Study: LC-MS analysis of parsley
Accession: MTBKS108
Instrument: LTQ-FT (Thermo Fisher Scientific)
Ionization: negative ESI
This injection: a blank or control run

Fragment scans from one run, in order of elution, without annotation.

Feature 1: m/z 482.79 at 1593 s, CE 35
[191.03,290],
[308.10,649],
[322.27,265],
[336.80,9999],
[372.52,519],
[376.85,305],
[389.97,668],
[392.72,368],
[399.06,417],
[408.92,967],
[418.35,497],
[419.34,333],
[436.87,767],
[438.77,4194],
[452.80,269],
[464.36,431]

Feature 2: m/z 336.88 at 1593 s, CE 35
[146.88,578],
[190.87,5185],
[262.91,720],
[292.87,9999]

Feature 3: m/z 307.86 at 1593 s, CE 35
[217.97,429],
[220.04,293],
[261.18,452],
[263.90,9999]

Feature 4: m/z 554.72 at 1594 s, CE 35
[397.62,1215],
[408.82,1369],
[461.99,911],
[480.72,9999],
[493.85,566],
[495.66,4978],
[497.05,751],
[498.27,899],
[507.96,1916],
[508.90,679],
[510.81,1911],
[511.59,706],
[531.74,1570],
[537.61,2279]

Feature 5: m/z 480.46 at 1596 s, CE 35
[390.78,9999],
[412.75,6904],
[433.66,2230],
[435.68,5981],
[443.38,4992],
[453.00,2230],
[462.01,5205],
[462.81,6415],
[464.53,9774],
[471.87,6157]

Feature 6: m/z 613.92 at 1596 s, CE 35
[516.11,8237],
[518.20,4284],
[524.24,7359],
[525.66,7010],
[545.78,5855],
[553.48,5706],
[556.87,5149],
[596.00,9999],
[596.71,6018]

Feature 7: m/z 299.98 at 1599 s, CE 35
[198.05,451],
[207.13,2169],
[207.96,1124],
[232.02,594],
[239.24,233],
[243.36,425],
[253.03,3325],
[254.08,9999],
[255.27,324],
[256.01,1457],
[263.94,1407],
[281.08,1040],
[282.02,3549],
[283.17,3225],
[284.21,1352],
[285.78,349]

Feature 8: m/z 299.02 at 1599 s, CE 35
[207.02,1466],
[253.03,9999],
[280.99,474],
[283.03,993]

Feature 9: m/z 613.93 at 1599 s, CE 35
[525.64,838],
[545.70,5561],
[567.95,9999],
[568.96,3049],
[579.14,1234],
[586.75,3044],
[590.78,2248],
[595.90,1138],
[604.78,1575]

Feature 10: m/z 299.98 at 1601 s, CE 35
[207.06,4411],
[208.17,2944],
[231.22,403],
[231.99,929],
[236.18,441],
[253.30,8461],
[254.21,9184],
[255.98,1388],
[259.21,613],
[269.44,366],
[278.38,289],
[280.05,543],
[281.25,3620],
[282.14,9999],
[283.01,5263],
[284.01,2051],
[299.73,629]

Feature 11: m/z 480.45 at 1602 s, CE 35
[334.93,5278],
[390.71,2898],
[391.68,2287],
[399.07,4296],
[403.45,7079],
[406.39,5082],
[408.07,3183],
[412.77,3152],
[433.96,9467],
[461.77,7114],
[462.82,8241],
[470.88,9999],
[472.44,2435]

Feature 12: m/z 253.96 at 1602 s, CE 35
[164.04,365],
[179.86,265],
[207.03,7831],
[208.08,9999],
[209.18,334],
[209.96,257],
[211.99,265],
[214.28,510],
[224.75,422],
[225.90,516],
[235.90,7157],
[237.86,390],
[238.99,355]
